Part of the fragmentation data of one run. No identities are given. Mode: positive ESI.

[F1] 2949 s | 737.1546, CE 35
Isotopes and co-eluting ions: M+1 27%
271.0829 100
272.1041 78
273.1001 9
434.1122 4
476.2151 4
489.2602 4
490.2162 5
519.3047 38
520.1896 68
521.1569 14
652.1898 24
653.3345 4
694.2820 4
720.1461 7

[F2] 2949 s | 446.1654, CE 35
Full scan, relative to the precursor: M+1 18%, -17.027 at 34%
149.0563 6
153.0247 8
181.1087 100
205.0708 16
247.1118 10
248.0937 2
266.1060 8
271.1483 3
289.1729 10
375.0698 2
393.1330 10
428.1670 3
428.9588 5

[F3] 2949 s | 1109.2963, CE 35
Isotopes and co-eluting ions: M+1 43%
519.3787 16
590.6265 28
728.3313 62
751.3845 73
853.1237 44
907.5869 31
908.4498 100
1021.5447 40
1063.5642 13
1064.6616 67
1072.3204 86
1079.7111 67
1081.1743 24
1091.5769 30

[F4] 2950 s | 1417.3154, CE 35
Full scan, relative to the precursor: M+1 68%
639.0613 21
649.1953 41
651.2944 100
675.6682 19
736.0616 13
808.2373 25
1022.4282 23
1060.9517 95
1098.3562 20
1242.5441 53
1303.9104 82
1330.4620 42
1366.5640 41

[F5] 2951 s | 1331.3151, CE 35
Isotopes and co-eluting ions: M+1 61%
785.5778 100
818.3694 17
903.6422 18
928.7502 87
1154.6433 56
1156.5902 69
1313.4534 74

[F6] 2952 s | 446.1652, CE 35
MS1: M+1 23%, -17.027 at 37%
149.0473 5
153.0498 6
180.9899 100
205.0231 14
247.0765 10
265.9974 7
289.1417 8
393.0348 10
427.2018 2
428.2690 3
429.0491 2

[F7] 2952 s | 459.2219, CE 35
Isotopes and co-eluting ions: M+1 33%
135.1056 16
175.1333 25
193.0121 36
211.0658 100
230.9890 3
423.1668 21
441.0627 21

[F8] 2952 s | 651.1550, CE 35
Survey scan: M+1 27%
271.0964 97
272.0600 93
273.1603 13
433.2552 3
434.1815 6
476.1898 5
502.1971 2
519.1595 25
520.1837 100
521.2676 19
566.1657 9
567.1891 3
634.2452 4

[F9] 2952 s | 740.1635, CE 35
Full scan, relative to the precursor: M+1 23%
271.1355 100
272.0898 70
273.0696 53
274.1482 5
434.2339 5
491.2059 7
519.1795 24
520.2221 32
521.1539 77
522.2590 14
652.4279 6
653.2046 24
654.2535 6
721.1581 8

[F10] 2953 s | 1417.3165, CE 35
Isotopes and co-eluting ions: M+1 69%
592.0862 45
784.9788 50
934.4667 68
1061.0109 100
1284.7329 88

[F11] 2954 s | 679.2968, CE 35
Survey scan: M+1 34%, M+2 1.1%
401.2864 5
464.3713 15
490.2167 12
508.1127 9
522.2109 31
603.3123 5
611.3544 5
619.2888 3
629.3907 11
643.3434 8
647.2688 100
660.3173 3
661.3677 4

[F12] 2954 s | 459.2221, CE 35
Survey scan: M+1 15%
133.1060 4
135.0202 15
175.1010 27
193.1138 39
211.0384 100
230.9711 3
423.1204 21
440.2996 4
441.0835 15

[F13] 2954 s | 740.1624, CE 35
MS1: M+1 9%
271.0934 100
272.0481 70
273.0847 50
274.1214 8
491.2054 6
519.1909 23
520.2755 39
521.2111 75
522.1902 22
652.2650 5
653.2141 23
654.3297 9
695.0936 6
721.1306 8

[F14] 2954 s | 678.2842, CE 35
308.1352 25
327.1833 18
412.6927 22
458.1633 32
508.2757 28
524.1736 73
589.7338 59
612.2269 25
617.7597 15
634.6269 28
635.4827 12
659.6601 81
660.4002 36
662.5816 100

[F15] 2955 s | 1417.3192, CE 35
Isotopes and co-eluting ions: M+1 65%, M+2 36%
861.0102 33
1001.5781 29
1138.0536 52
1400.2192 100

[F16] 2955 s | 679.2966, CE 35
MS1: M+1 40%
401.1797 5
464.3516 15
490.2750 11
508.2227 8
522.2751 31
603.3928 5
611.4404 4
619.2292 3
629.2668 14
643.3094 9
647.3333 100
660.3004 3
661.2772 4

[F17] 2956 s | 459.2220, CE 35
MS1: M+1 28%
133.0642 3
135.0430 14
175.0771 23
193.0719 35
211.0683 100
230.9627 4
423.1269 17
440.9957 16

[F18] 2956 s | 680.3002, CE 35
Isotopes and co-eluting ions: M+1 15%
401.1260 6
464.2773 14
465.3630 10
490.2351 11
508.0802 10
522.3109 36
523.3220 18
612.2490 6
629.3890 8
630.3723 9
643.2649 8
644.3526 11
647.3322 100
648.3184 78

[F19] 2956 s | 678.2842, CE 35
207.2071 21
482.2705 46
487.7345 54
498.4438 28
520.1465 16
552.1741 36
601.2354 30
620.3606 32
634.4807 32
645.6573 24
659.8210 100
660.5438 30
661.3741 37
663.4600 35

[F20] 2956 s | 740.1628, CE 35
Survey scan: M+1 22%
271.1088 100
272.1379 77
273.0927 47
274.1710 8
491.2273 8
519.1566 24
520.2891 40
521.1996 62
522.1533 18
652.1635 5
653.1860 25
654.1365 9
695.1789 5
721.1271 8

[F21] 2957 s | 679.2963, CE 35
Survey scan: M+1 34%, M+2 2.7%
401.2748 4
464.2878 14
490.3537 11
508.1295 9
522.2148 35
603.3804 4
611.2833 5
619.2031 4
629.3068 12
643.2922 8
647.3029 100
661.2215 5

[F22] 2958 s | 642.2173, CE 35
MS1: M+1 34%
204.1122 3
234.1534 4
252.1925 16
296.2009 2
398.2421 2
416.2323 6
434.2277 46
460.2802 3
478.2209 13
496.3427 2
598.1771 100

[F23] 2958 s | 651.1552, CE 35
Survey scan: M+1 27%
271.1049 100
272.0763 99
273.0416 12
404.2330 3
433.1323 3
434.1335 7
475.2527 3
476.1989 5
519.1735 23
520.1624 100
521.1656 20
565.2703 3
566.2283 9
634.2252 3

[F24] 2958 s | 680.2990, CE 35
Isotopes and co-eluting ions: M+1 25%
315.2105 6
359.2845 8
401.2946 8
464.1495 11
491.2589 6
508.0745 19
522.2299 33
611.2578 6
629.3392 27
643.2376 9
644.1206 6
647.3384 100
648.5136 27
662.0141 9

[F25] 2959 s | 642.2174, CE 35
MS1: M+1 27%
204.1361 5
234.0422 4
252.1936 17
270.1907 2
296.1938 2
398.3101 2
416.2227 7
434.2177 48
460.2233 3
478.2153 14
598.2501 100

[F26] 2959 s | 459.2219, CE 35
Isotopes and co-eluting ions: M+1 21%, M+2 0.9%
133.0320 4
135.0508 14
175.0630 25
186.9790 3
189.0582 6
192.9915 31
194.1297 5
211.0811 100
212.1330 9
313.3123 9
423.1423 20
424.0868 4
441.1029 27
442.2295 9

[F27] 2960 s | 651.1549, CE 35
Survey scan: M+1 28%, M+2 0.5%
271.1006 100
272.0774 99
273.1321 14
404.2137 2
433.1104 3
434.1941 5
476.2736 6
519.1811 24
520.1699 96
521.2074 18
565.2614 2
566.1718 10
567.1428 2
634.2435 4

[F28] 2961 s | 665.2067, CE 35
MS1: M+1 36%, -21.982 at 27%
271.1939 100
432.6611 12
433.2951 62
485.4037 2
503.2808 9
519.1053 8
527.2919 3
535.2791 2
621.6258 6
629.5344 3
632.4600 4
646.3920 5
647.4265 6

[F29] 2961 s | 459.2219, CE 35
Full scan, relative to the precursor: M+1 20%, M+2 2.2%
133.0397 5
135.0111 14
175.0774 21
193.0254 32
211.0722 100
212.1314 4
230.9975 3
313.3358 3
423.1272 19
424.0518 2
441.0608 23
442.2747 4

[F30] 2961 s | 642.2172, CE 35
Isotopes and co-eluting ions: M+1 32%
204.1250 4
234.1628 5
252.1467 13
270.1688 2
296.1712 2
398.3165 2
416.1755 7
434.1818 45
460.2654 3
478.3578 13
598.2181 100
624.2921 3

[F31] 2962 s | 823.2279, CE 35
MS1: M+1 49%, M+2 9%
271.0848 71
313.1356 2
433.0961 9
519.2110 100
557.3286 2
575.2859 7
805.3078 4

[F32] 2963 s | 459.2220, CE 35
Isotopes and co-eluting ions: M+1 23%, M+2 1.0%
133.0662 4
135.0436 12
175.1167 22
176.1286 2
187.0507 2
193.1199 34
194.1663 2
211.0594 100
212.1863 6
231.0354 4
313.1627 4
423.0779 17
441.0606 28
442.1637 5

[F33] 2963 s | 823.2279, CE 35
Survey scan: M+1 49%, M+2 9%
271.0795 57
272.0895 3
433.0853 6
475.2413 3
519.1553 100
520.2075 8
575.2131 6
805.2847 3

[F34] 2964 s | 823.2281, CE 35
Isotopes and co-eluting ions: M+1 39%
271.0466 63
313.2730 2
433.1249 11
475.2164 3
519.1553 100
575.3091 7
805.3156 4

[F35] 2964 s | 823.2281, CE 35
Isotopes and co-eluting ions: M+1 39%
271.1000 60
272.1047 4
433.1113 9
519.1700 100
520.1851 10
575.2984 8
805.2983 3

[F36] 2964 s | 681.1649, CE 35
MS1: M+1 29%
258.0243 2
286.1091 9
287.2057 8
301.1408 100
302.1181 88
303.2190 16
463.0976 2
464.1392 6
506.2910 5
549.1478 18
550.1932 81
551.3271 21
596.1450 9
597.2079 3

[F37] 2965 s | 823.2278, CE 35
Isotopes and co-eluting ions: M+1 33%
271.1030 61
272.2157 4
433.1006 8
475.2250 3
519.1699 100
520.1846 9
575.2189 6
805.2211 2

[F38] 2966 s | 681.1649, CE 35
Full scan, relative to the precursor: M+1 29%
286.1059 12
287.1722 8
301.1349 100
302.1297 96
303.1240 19
434.2531 3
463.3642 3
464.1580 5
506.2305 4
549.1462 18
550.1594 76
551.2437 23
596.1640 11
597.2625 4

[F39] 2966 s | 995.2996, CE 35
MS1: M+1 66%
313.2236 2
349.1451 5
433.1619 7
475.1630 2
519.1888 100
711.3005 2
729.2440 3
747.3483 17
909.2832 3
976.5237 3
977.3918 3

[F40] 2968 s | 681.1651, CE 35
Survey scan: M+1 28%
258.1018 4
286.0378 9
287.1345 9
301.1026 100
302.0941 100
303.1191 24
464.1257 5
506.2919 4
549.1650 21
550.1481 78
551.2208 36
596.0996 9
597.1295 4
664.1799 3

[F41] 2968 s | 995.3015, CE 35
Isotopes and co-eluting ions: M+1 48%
349.1451 3
367.1877 3
433.1721 9
519.2397 100
729.2463 5
747.3613 14
976.3297 5
977.3652 6

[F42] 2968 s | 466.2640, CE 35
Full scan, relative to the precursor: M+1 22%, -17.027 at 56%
241.0355 6
259.0090 16
269.0649 9
285.1150 5
295.1215 100
299.2615 4
313.1063 11
317.1240 46
337.2848 7
421.2369 7
447.3573 13
448.2848 18
449.1206 8
456.9847 5

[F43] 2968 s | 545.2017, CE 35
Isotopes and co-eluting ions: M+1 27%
291.1262 31
303.2895 5
323.2173 100
364.2535 6
365.3743 4
382.3027 5
383.1168 8
456.4860 6
457.3366 4
485.0369 5
501.3152 11
515.5901 8
526.2066 10
527.3110 16

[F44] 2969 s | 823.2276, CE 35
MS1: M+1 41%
271.0791 62
272.0675 34
273.1037 5
433.1308 6
434.1227 6
476.1670 4
519.1682 58
520.1931 100
521.1735 21
575.2867 4
576.2238 9
577.3627 3
806.2855 3
807.3500 2

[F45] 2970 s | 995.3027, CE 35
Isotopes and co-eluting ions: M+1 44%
313.0274 2
349.0916 2
433.2189 7
519.2286 100
542.9736 3
561.1980 3
567.3184 2
729.3297 4
747.4081 11
976.4957 3
977.3792 8

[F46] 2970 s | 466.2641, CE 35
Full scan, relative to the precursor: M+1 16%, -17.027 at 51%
259.1280 17
269.1555 4
294.2768 15
294.9561 100
299.0926 5
312.7767 19
317.1088 76
330.2211 6
398.2088 13
405.3850 4
421.7154 5
447.3135 8
448.3209 26
449.2574 4

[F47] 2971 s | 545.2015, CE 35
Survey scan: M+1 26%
291.1765 37
323.1077 100
363.3439 5
364.3448 16
365.3721 7
382.2435 7
383.2595 7
485.0175 4
501.5207 7
514.8253 6
515.4987 18
526.2728 11
527.3196 26
528.5020 6

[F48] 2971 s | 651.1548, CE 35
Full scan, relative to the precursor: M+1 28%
271.1017 100
272.0912 12
433.2195 5
475.1291 4
519.1857 57
520.2187 11
565.1213 6

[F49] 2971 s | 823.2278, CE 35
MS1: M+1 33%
271.0924 55
272.1006 34
273.1818 3
433.0863 5
434.2019 6
519.1654 55
520.1499 100
521.2220 13
575.3425 4
576.3388 6
738.4277 2
806.2699 3

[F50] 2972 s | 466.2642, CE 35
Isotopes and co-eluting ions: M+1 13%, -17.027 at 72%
241.0374 7
258.7297 44
269.0865 10
286.1466 7
295.0678 100
303.1505 6
304.2589 6
312.9752 27
317.1950 99
330.2283 9
398.2339 13
447.3018 15
448.2183 34
449.0302 12

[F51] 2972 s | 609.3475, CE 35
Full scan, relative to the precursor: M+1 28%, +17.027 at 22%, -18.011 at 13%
271.0226 20
273.1694 16
433.3274 42
447.3759 18
456.1273 23
477.2583 28
523.1516 20
547.3401 18
563.4666 22
565.5992 17
581.3592 20
590.2981 23
591.3309 100
593.7383 16

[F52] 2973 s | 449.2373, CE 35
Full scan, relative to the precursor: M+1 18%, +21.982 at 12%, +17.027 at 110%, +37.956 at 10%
287.0730 69
298.1611 15
317.1513 70
324.2559 21
380.4552 14
385.3119 21
386.3313 40
387.2823 30
405.2944 15
412.2499 15
413.2501 19
417.6872 21
430.3175 100
431.3214 99

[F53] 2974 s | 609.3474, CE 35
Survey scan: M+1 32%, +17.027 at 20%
272.0831 26
273.1562 21
315.1774 31
433.2024 19
447.2529 13
456.2537 18
548.5101 16
565.4293 24
579.2202 14
581.3647 16
590.3429 20
591.4037 100
592.5034 15
600.2852 17

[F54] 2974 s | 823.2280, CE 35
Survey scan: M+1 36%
271.0600 55
272.0870 36
273.1716 3
433.1498 6
434.1650 6
519.1673 53
520.1788 100
521.1679 11
575.3170 4
576.2792 9
738.1284 2
806.2344 4

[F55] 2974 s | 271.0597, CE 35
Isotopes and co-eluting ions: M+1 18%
118.9369 24
121.1069 11
144.9267 21
152.9526 100
154.1214 8
163.0335 11
187.1044 12
201.0930 8
203.0868 22
225.1141 34
229.1725 40
243.1644 25
252.2817 15
253.1842 76

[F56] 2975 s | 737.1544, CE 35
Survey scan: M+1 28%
271.0783 100
433.1912 3
489.2593 2
519.2253 32
605.1652 37
651.2220 8

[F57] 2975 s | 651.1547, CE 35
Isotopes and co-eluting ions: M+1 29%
271.0782 100
272.1291 15
403.2372 3
433.1916 5
475.1287 5
519.1867 61
520.2631 14
565.0994 5

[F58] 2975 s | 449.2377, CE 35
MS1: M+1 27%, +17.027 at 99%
287.2184 82
298.1750 65
317.0904 40
324.2224 31
359.1047 17
386.3848 23
387.3643 22
405.1472 29
412.7387 21
413.4238 23
430.3464 93
431.2749 100
439.8208 20
440.6590 28

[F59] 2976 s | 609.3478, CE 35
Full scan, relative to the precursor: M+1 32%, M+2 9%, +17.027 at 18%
270.9755 13
272.1634 13
315.2554 100
433.4213 18
477.1443 24
523.3591 23
529.3283 13
536.4808 9
549.4129 12
550.6756 9
577.2656 12
587.5986 13
590.5090 36
591.3884 64

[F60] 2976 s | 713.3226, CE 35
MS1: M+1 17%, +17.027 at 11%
437.2415 73
446.1227 36
464.2633 47
537.2488 46
549.2202 51
550.2972 29
581.2100 17
603.3403 26
640.3113 26
668.3616 45
674.3185 24
684.6194 40
694.7361 100
695.5606 31

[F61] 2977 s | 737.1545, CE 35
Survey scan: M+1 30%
271.0889 100
433.1092 2
489.1520 2
519.1486 28
605.1946 48
651.1368 6

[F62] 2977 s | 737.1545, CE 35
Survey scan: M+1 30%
271.0532 100
272.0591 17
433.1008 3
489.2858 2
519.1441 32
520.1757 8
605.1614 50
606.2045 15
651.1510 7
652.2669 2

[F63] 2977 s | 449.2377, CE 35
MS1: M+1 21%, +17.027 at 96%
271.1813 12
287.1113 73
298.2239 58
317.1922 44
324.0779 32
361.3013 15
386.2601 14
403.3239 13
405.1742 23
413.2137 15
421.2681 18
430.2495 72
431.3035 100
432.2458 14

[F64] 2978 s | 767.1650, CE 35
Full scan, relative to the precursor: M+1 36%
229.0882 3
257.0789 2
258.2078 8
271.1295 2
286.1578 3
301.0787 100
463.0463 6
505.1887 7
519.4014 4
549.1572 67
681.2134 24
723.0099 10
748.3173 5
749.1385 7

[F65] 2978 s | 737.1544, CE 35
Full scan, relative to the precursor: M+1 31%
271.0686 100
433.1838 2
489.2375 2
519.1572 28
605.1785 58
651.2527 7

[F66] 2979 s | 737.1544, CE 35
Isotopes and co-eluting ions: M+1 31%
271.0840 100
272.1196 18
433.1387 3
489.1430 2
519.1858 26
520.2742 6
605.1909 57
606.2704 17
651.1542 8
652.0984 2

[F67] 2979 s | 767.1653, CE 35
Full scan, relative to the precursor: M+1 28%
229.0641 2
258.2510 6
286.0273 3
301.1530 100
463.0790 6
505.2593 7
519.2444 8
531.2920 3
549.2049 59
681.2697 21
723.4198 4
748.5912 5
749.3679 4

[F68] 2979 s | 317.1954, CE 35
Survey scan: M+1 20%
127.0201 5
129.0008 4
137.0295 54
144.9627 10
147.0884 8
162.9887 33
195.0656 4
203.1277 3
227.2009 5
233.1591 3
245.1784 15
263.1329 55
281.1537 58
299.2117 100

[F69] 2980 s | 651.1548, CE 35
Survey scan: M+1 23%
271.0810 100
403.2549 3
433.0631 5
475.1897 4
519.1308 59
565.1145 6

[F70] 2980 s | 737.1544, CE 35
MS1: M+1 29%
271.1098 100
272.0969 11
403.1498 2
433.1590 3
519.1763 25
520.2072 5
605.1747 65
606.2189 14
651.1135 7

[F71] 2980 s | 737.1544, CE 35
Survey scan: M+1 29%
271.0844 100
272.0755 83
273.0815 10
404.2368 3
434.1259 3
519.3240 17
520.1924 32
521.1467 6
562.1364 3
605.1339 21
606.1557 97
607.1665 19
652.1514 10
720.2456 3

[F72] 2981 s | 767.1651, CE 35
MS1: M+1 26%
229.1106 3
257.1129 2
258.1206 7
286.0656 3
301.2022 100
343.2247 3
463.2257 8
505.1693 5
519.3688 4
531.2015 3
549.1835 59
681.1501 23
723.2523 4
749.3337 8

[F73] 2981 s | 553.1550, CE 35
304.3260 9
305.1729 68
323.1990 8
390.2500 7
473.1935 9
488.3945 13
491.0610 8
507.1657 19
517.1119 60
520.3936 100
521.3237 27
525.3920 8
534.3718 31
535.3054 36

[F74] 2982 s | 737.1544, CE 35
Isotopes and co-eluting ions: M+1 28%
271.0882 98
272.1081 79
273.2174 5
434.2354 2
490.2224 2
519.1522 11
520.2164 32
521.1595 3
562.2126 3
605.3546 27
606.2070 100
607.1531 10
652.0161 11
720.1782 3

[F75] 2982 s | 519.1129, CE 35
271.0835 100
433.0827 23
475.2042 4
501.2865 3

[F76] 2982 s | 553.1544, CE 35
225.0479 7
305.2084 100
469.0682 7
472.8111 9
488.4290 6
490.7350 8
509.4418 13
516.3554 7
517.1854 47
520.3384 97
521.3582 31
525.5108 7
534.2543 36
535.2596 51

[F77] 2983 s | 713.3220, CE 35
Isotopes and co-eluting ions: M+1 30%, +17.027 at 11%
428.1183 26
494.0109 54
519.3671 50
537.5749 38
545.3667 33
551.1622 64
581.3357 34
584.1791 23
601.5804 24
644.1082 30
685.4371 31
686.9471 47
694.4062 100
695.4014 44

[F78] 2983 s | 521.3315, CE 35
271.0743 66
272.0886 57
273.0806 100
297.0003 2
315.1654 3
395.1948 2
433.1484 4
434.1306 7
435.1452 35
477.0805 11
485.2480 3
503.2106 16

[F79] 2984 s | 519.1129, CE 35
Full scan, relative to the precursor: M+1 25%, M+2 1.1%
271.0764 100
433.0943 24
475.1948 4
501.2277 3

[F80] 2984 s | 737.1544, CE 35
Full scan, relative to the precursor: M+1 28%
271.0844 100
272.0787 66
273.1172 35
403.2360 2
519.1334 8
520.1611 19
521.2214 19
562.1640 3
563.2387 3
605.3275 23
606.2151 54
607.1517 87
652.0734 4
653.2042 7

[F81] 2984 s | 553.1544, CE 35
271.1833 10
302.2745 8
305.2505 45
323.2960 10
507.1185 10
508.4706 9
509.3343 9
516.4792 12
517.2980 26
520.3426 100
521.2676 26
534.5270 47
535.3723 27
538.3359 8

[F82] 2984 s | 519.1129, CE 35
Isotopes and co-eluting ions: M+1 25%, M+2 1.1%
271.0738 100
272.0769 49
433.1010 21
434.2010 17
475.1981 4
476.1385 3
501.1709 3
502.1342 3

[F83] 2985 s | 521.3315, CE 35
271.0815 88
272.0728 76
273.1520 100
433.2040 7
434.3718 12
435.1033 43
477.1492 10
503.1509 13

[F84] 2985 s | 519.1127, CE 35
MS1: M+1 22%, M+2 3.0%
271.0691 100
433.1853 24
475.1625 3
501.2393 3

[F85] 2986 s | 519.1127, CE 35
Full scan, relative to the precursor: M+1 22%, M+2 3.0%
271.0896 100
272.0503 35
433.0720 24
434.1962 11
475.1362 4
501.1218 2

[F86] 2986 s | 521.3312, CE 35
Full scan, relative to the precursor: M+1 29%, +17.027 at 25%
271.1324 89
272.1915 75
273.0858 100
433.0441 6
434.3383 14
435.1393 44
477.2068 11
485.1690 2
503.1459 12

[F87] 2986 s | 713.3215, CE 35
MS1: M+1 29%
428.6569 19
519.2665 48
533.4790 33
536.3011 26
549.5460 21
560.1072 22
591.0286 25
653.0585 30
669.2783 54
676.9640 23
685.9442 21
694.2228 23
695.0766 100
695.7548 44

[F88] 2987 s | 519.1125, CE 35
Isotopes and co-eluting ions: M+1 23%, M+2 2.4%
271.1191 100
272.0846 34
433.0994 21
434.1352 12
475.1615 3
476.1215 3
501.1766 3

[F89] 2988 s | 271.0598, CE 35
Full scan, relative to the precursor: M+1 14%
120.8753 5
144.9051 21
152.9603 100
154.0612 7
162.9660 7
203.1639 17
211.1748 11
225.0599 30
229.1416 49
230.2146 12
234.2419 5
243.1166 27
253.0742 31
256.1611 6

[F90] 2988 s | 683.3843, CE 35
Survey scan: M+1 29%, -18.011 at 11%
286.1965 9
287.1342 11
301.1412 100
302.1545 79
303.1426 73
465.1170 9
507.2089 6
549.1964 11
550.3876 27
551.2430 93
596.2764 5
597.1370 13
639.2380 6
665.0478 7

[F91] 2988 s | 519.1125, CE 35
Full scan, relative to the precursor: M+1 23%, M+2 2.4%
271.0569 75
272.0862 100
273.0787 29
433.2979 7
434.1254 31
435.1833 12
476.0817 7
477.2431 3
502.1496 5
503.0897 3

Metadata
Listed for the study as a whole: Petroselinum crispum, blank sample
MS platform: LTQ-FT (Thermo Fisher Scientific)
Sample: treatment: cultivation shelf grown; cultivar: Paramount; tissue: shoot; organism: Petroselinum crispum
Project: LC-MS analysis of parsley
